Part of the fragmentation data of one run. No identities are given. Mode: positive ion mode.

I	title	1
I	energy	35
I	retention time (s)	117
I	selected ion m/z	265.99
249.09,999

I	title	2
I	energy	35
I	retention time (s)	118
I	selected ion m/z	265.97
249.08,999

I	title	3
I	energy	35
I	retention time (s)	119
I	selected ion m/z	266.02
249.04,999

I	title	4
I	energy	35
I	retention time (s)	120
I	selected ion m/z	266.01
249.07,999

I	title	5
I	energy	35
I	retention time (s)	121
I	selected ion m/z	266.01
249.09,999

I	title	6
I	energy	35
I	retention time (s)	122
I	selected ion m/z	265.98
249.01,999

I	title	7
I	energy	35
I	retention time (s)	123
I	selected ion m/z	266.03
249.06,999

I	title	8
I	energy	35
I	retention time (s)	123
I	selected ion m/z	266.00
249.02,999

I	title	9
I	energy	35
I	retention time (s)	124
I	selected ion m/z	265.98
249.07,999

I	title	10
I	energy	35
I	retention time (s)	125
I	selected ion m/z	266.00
249.06,999

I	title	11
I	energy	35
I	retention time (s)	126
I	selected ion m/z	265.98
249.03,999

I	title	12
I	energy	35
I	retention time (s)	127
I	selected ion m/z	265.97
249.02,999

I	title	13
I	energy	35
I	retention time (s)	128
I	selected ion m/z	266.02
249.06,999

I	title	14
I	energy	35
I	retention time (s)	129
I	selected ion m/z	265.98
249.02,999

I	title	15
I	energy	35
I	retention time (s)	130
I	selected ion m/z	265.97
249.07,999

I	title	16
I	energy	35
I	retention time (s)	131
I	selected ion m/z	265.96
249.08,999

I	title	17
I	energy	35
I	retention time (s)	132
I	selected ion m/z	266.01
249.12,999

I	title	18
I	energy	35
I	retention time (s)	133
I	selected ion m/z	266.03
249.05,999

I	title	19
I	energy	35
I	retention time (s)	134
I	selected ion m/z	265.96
249.05,999

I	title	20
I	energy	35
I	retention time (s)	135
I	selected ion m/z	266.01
249.03,999

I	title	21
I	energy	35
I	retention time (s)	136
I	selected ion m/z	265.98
249.08,999

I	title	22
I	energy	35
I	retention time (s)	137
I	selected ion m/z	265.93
249.14,999

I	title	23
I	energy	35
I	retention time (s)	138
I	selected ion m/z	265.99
249.02,999

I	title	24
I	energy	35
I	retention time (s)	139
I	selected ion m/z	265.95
249.07,999

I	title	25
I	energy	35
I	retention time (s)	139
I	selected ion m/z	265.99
249.04,999

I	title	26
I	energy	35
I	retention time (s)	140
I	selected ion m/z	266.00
249.08,999

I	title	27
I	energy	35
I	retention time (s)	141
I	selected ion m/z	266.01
249.02,999

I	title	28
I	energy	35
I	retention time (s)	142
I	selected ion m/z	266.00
249.09,999

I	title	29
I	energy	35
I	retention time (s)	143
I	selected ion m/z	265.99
249.03,999

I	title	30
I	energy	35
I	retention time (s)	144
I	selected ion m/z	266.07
249.11,999

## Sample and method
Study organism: Lotus japonicus
Instrument: LTQ-FT (Thermo Fisher Scientific)
Sample: organism: Lotus japonicus; tissue: flower; ecotype: MG-20
Dataset: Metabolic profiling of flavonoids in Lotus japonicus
